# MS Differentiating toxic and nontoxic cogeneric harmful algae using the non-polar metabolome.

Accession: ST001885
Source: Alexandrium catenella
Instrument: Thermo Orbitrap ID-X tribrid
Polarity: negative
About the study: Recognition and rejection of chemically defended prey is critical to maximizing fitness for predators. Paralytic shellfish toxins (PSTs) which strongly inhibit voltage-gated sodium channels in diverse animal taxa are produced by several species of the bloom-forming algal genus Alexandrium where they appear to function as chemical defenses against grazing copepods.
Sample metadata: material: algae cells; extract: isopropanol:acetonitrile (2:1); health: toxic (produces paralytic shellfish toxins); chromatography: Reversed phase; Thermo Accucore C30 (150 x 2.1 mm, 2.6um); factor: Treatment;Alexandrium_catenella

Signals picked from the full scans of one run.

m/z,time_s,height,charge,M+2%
215.869,7,2.8e5,-,-
219.846,7,1.6e5,-,-
221.843,7,1.2e5,-,-
225.897,7,1.0e5,-,-
207.837,7,3.5e5,-,-
217.866,7,1.7e5,-,-
349.944,7,1.2e5,-,-
341.913,7,1.1e5,-,-
209.834,7,9.9e4,-,-
205.840,8,3.1e5,-,-
197.808,8,2.9e5,-,-
257.820,8,1.4e5,-,-
255.823,8,1.4e5,-,-
339.916,8,1.1e5,-,-
195.811,9,2.6e5,-,-
199.805,9,1.4e5,-,-
173.926,10,1.9e5,-,-
215.869,32,2.9e5,-,-
217.866,32,2.1e5,-,-
235.926,32,1.6e5,-,-
225.897,32,1.3e5,-,-
231.932,32,1.2e5,-,-
212.911,40,1.7e5,-,-
255.823,41,6.0e5,-,-
339.916,41,3.6e5,-,-
341.913,41,3.5e5,-,-
259.817,41,2.4e5,-,-
163.897,41,2.4e5,-,-
219.846,41,2.1e5,-,-
297.869,41,2.0e5,-,-
221.843,41,1.3e5,-,-
157.863,41,5.4e5,-,-
209.834,41,3.8e5,-,-
154.869,41,3.0e5,-,-
156.866,41,2.1e5,-,-
299.866,41,2.0e5,-,-
159.860,41,1.4e5,-,-
170.833,42,4.3e5,-,-
158.847,42,3.6e5,-,-
167.834,42,1.5e5,-,-
168.038,42,1.5e5,-,-
595.260,42,1.3e5,-,-
174.829,42,1.1e5,-,-
204.792,42,9.9e4,-,-
362.940,43,1.1e5,-,-
940.645,43,1.0e5,-,-
408.934,44,3.7e5,-,-
345.130,44,3.1e5,-,-
294.953,44,2.5e5,-,-
273.963,44,2.4e5,-,-
466.893,44,1.9e5,-,-
716.474,44,1.8e5,-,-
394.079,44,1.4e5,-,-
436.126,44,1.3e5,-,-
455.928,44,1.1e5,-,-
444.898,44,5.3e5,1,73
340.946,44,5.3e5,1,-
330.917,44,5.1e5,1,74
398.905,44,4.6e5,1,46
284.925,44,3.4e5,-,-
436.867,44,2.4e5,1,-
334.851,44,2.3e5,-,-
512.886,44,2.2e5,1,71
352.912,44,1.6e5,-,-
492.829,44,1.5e5,1,-
522.915,44,1.3e5,-,-
282.919,44,1.3e5,-,-
152.973,44,1.3e5,-,-
516.820,44,1.2e5,-,-
341.088,44,1.2e5,-,-
290.957,44,9.9e4,-,-
570.843,44,9.5e4,-,-
388.876,45,4.1e5,1,100
380.844,45,3.4e5,1,44
378.847,45,2.7e5,1,-
310.860,45,2.6e5,1,-
480.863,45,2.5e5,-,-
504.855,45,2.3e5,1,52
332.854,45,2.2e5,-,-
316.791,45,1.7e5,-,-
344.880,45,1.5e5,-,-
224.812,45,1.5e5,-,-
382.781,45,1.3e5,-,-
324.883,45,1.3e5,-,-
473.832,45,1.3e5,-,-
286.922,45,1.3e5,-,-
440.801,45,1.2e5,-,-
326.759,45,1.1e5,-,-
585.231,45,1.1e5,-,-
468.890,45,1.1e5,-,-
302.828,45,1.1e5,-,-
390.813,45,1.1e5,-,-
191.922,45,1.0e5,-,-
152.944,45,1.0e5,-,-
474.036,45,9.6e4,-,-
182.930,45,5.4e5,1,35
232.844,45,5.1e5,-,-
274.896,45,4.8e5,1,60
320.889,45,4.4e5,1,82
324.823,45,3.9e5,-,-
